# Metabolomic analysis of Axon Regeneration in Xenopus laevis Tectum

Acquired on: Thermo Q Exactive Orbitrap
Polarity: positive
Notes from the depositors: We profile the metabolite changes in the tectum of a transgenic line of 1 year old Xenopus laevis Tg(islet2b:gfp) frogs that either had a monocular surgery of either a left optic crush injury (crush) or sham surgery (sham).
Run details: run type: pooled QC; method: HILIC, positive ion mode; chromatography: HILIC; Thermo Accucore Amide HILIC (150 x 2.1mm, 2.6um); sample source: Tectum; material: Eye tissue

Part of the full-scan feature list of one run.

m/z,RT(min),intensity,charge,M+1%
106.046,4.83,9.6e4,-,-
121.974,4.83,5.9e4,-,-
709.442,4.84,5.2e4,2,82
104.704,4.84,5.0e4,-,-
100.087,4.86,3.8e5,-,-
84.058,4.86,3.8e5,-,-
115.123,4.86,1.6e5,-,-
103.514,4.87,6.4e4,-,-
104.705,4.87,6.3e4,-,-
256.299,4.89,3.0e5,-,-
313.197,4.89,7.1e4,-,-
205.190,4.89,4.6e4,-,-
299.312,4.89,4.6e4,-,-
216.195,4.89,4.5e4,-,-
273.166,4.90,2.7e5,1,17
168.112,4.90,7.8e4,-,-
255.155,4.90,5.9e4,-,-
203.995,4.90,4.6e4,-,-
664.459,4.90,3.4e4,-,-
137.118,4.92,3.8e5,1,15
176.164,4.92,1.8e5,-,-
217.104,4.92,1.7e5,-,-
265.110,4.92,9.2e4,-,-
140.126,4.92,5.3e4,-,-
123.971,4.92,3.4e4,-,-
215.124,4.94,1.1e5,-,-
130.122,4.94,4.0e4,-,-
100.087,4.95,2.1e5,-,-
101.071,4.95,1.2e5,-,-
81.988,4.95,1.1e5,-,-
134.081,4.99,6.1e4,-,-
233.077,5.01,5.5e4,-,-
86.096,5.03,3.2e5,-,-
96.922,5.03,2.1e5,-,-
332.328,5.03,2.1e5,-,-
95.060,5.03,1.3e5,-,-
112.895,5.03,1.0e5,-,-
291.214,5.03,7.4e4,-,-
98.918,5.03,6.7e4,-,-
277.103,5.03,3.6e4,-,-
409.180,5.03,3.2e4,-,-
203.222,5.06,1.7e5,1,12
182.085,5.06,1.0e5,-,-
122.924,5.06,9.3e4,-,-
104.992,5.06,6.8e4,-,-
198.059,5.06,3.8e4,-,-
114.892,5.06,3.3e4,-,-
82.053,5.09,3.0e5,1,5
102.055,5.09,2.7e5,-,-
121.016,5.12,9.5e4,-,-
87.092,5.12,8.6e4,-,-
179.148,5.12,7.1e4,-,-
81.988,5.12,6.9e4,-,-
166.107,5.13,2.8e5,-,-
203.222,5.13,1.4e5,-,-
182.085,5.13,1.3e5,-,-
176.164,5.13,1.2e5,1,10
172.979,5.13,1.1e5,-,-
273.166,5.13,1.0e5,-,-
80.948,5.13,1.0e5,-,-
256.299,5.13,9.8e4,-,-
174.937,5.13,9.4e4,-,-
207.206,5.13,7.9e4,-,-
196.205,5.13,7.7e4,1,19
122.924,5.13,6.5e4,-,-
298.309,5.13,6.4e4,-,-
313.197,5.13,6.0e4,-,-
120.102,5.13,5.7e4,-,-
150.058,5.13,4.4e4,-,-
120.966,5.13,4.2e4,-,-
190.911,5.13,4.0e4,-,-
258.898,5.13,3.4e4,-,-
111.092,5.14,1.5e5,-,-
97.076,5.14,1.4e5,-,-
106.950,5.14,1.2e5,-,-
278.066,5.14,9.8e4,-,-
96.922,5.14,8.6e4,-,-
304.298,5.14,7.6e4,-,-
86.097,5.14,7.4e4,-,-
69.045,5.14,5.2e4,-,-
88.112,5.14,4.9e4,-,-
233.077,5.14,4.0e4,-,-
232.896,5.14,3.5e4,-,-
360.361,5.14,3.2e4,-,-
199.990,5.18,4.4e4,-,-
158.964,5.22,1.6e5,-,-
86.097,5.24,4.5e4,-,-
166.107,5.26,2.0e5,-,-
90.092,5.26,6.1e4,-,-
81.988,5.27,1.0e5,-,-
199.990,5.27,7.0e4,-,-
102.055,5.27,5.5e4,-,-
179.148,5.27,5.3e4,-,-
87.092,5.27,4.4e4,-,-
214.006,5.27,4.4e4,-,-
173.029,5.27,4.1e4,-,-
113.107,5.31,4.0e5,-,-
132.003,5.31,2.9e5,-,-
172.979,5.31,2.7e5,1,3
116.107,5.31,2.5e5,-,-
203.222,5.31,2.4e5,1,9
118.122,5.31,2.3e5,-,-
240.966,5.31,2.2e5,1,5
210.133,5.31,1.9e5,-,-
242.924,5.31,1.9e5,1,3
106.086,5.31,1.5e5,-,-
182.085,5.31,1.5e5,-,-
111.092,5.31,1.2e5,1,10
273.166,5.31,1.2e5,1,11
255.156,5.31,9.9e4,1,12
116.070,5.31,9.7e4,-,-
308.953,5.31,9.2e4,1,5
313.197,5.31,9.1e4,1,13
294.938,5.31,9.0e4,-,-
332.330,5.31,8.6e4,1,26
216.922,5.31,7.9e4,-,-
215.125,5.31,7.9e4,1,11
256.299,5.31,7.8e4,1,25
217.104,5.31,7.7e4,1,10
122.081,5.31,7.6e4,-,-
304.298,5.31,7.3e4,1,17
256.940,5.31,7.2e4,-,-
196.205,5.31,7.1e4,-,-
121.974,5.31,6.8e4,-,-
80.948,5.31,6.5e4,-,-
135.002,5.31,6.5e4,-,-
278.066,5.31,6.5e4,-,-
118.086,5.31,6.4e4,-,-
207.206,5.31,6.2e4,-,-
298.309,5.31,5.5e4,1,15
188.953,5.31,5.5e4,-,-
376.940,5.31,5.2e4,-,-
176.164,5.31,5.1e4,1,20
324.927,5.31,4.7e4,-,-
186.995,5.31,4.1e4,-,-
310.911,5.31,3.9e4,-,-
362.925,5.31,3.6e4,-,-
126.127,5.31,3.4e4,-,-
254.982,5.31,3.3e4,-,-
139.122,5.31,3.3e4,-,-
322.969,5.32,3.7e4,-,-
199.990,5.35,5.8e4,-,-
146.018,5.39,8.6e4,-,-
250.200,5.39,3.6e4,-,-
74.097,5.43,2.6e5,-,-
132.003,5.44,2.1e5,-,-
240.966,5.44,1.6e5,-,-
166.107,5.44,1.6e5,-,-
182.085,5.44,8.6e4,-,-
210.133,5.44,8.6e4,-,-
118.122,5.44,7.6e4,-,-
217.104,5.44,6.2e4,-,-
79.990,5.45,2.4e5,-,-
81.045,5.45,3.3e4,-,-
90.977,5.47,3.0e5,-,-
158.963,5.47,2.1e5,-,-
174.937,5.47,3.6e4,-,-
226.951,5.54,1.8e5,-,-
240.966,5.54,8.6e4,-,-
90.977,5.54,7.1e4,-,-
166.107,5.54,6.3e4,-,-
144.982,5.54,3.8e4,-,-
232.115,5.57,3.7e4,-,-
74.097,5.64,1.9e5,-,-
79.990,5.64,9.1e4,-,-
226.951,5.64,6.0e4,-,-
226.951,5.72,9.1e4,-,-
240.966,5.72,3.5e4,-,-
242.925,5.72,3.2e4,-,-
74.097,5.75,7.4e4,-,-
105.042,5.77,2.0e5,-,-
105.042,5.79,3.2e5,1,9
79.990,5.82,9.0e4,1,3
83.061,5.82,5.2e4,-,-
105.042,5.84,2.1e5,1,13
226.951,5.84,5.6e4,-,-
226.951,5.93,3.2e4,-,-
232.115,5.95,3.5e4,1,8
132.076,5.95,3.3e4,1,6
83.061,5.99,6.2e4,-,-
102.091,5.99,4.1e4,-,-
86.097,5.99,4.0e4,-,-
74.097,6.00,1.5e5,1,5
79.990,6.00,7.3e4,1,3
102.091,6.08,9.5e4,1,5
284.330,6.11,2.1e5,1,19
198.087,6.11,5.3e4,1,8
105.042,6.14,8.4e4,-,-
74.097,6.17,2.2e5,-,-
105.110,6.17,1.5e5,1,2
102.091,6.17,7.6e4,1,5
83.061,6.17,7.2e4,-,-
86.097,6.17,6.2e4,-,-
104.107,6.17,3.8e4,-,-
102.128,6.17,3.2e4,1,8
105.042,6.21,1.3e5,-,-
284.330,6.27,2.2e5,1,19
74.097,6.27,1.8e5,1,6
105.110,6.27,1.0e5,1,3
105.110,6.28,1.6e5,1,2
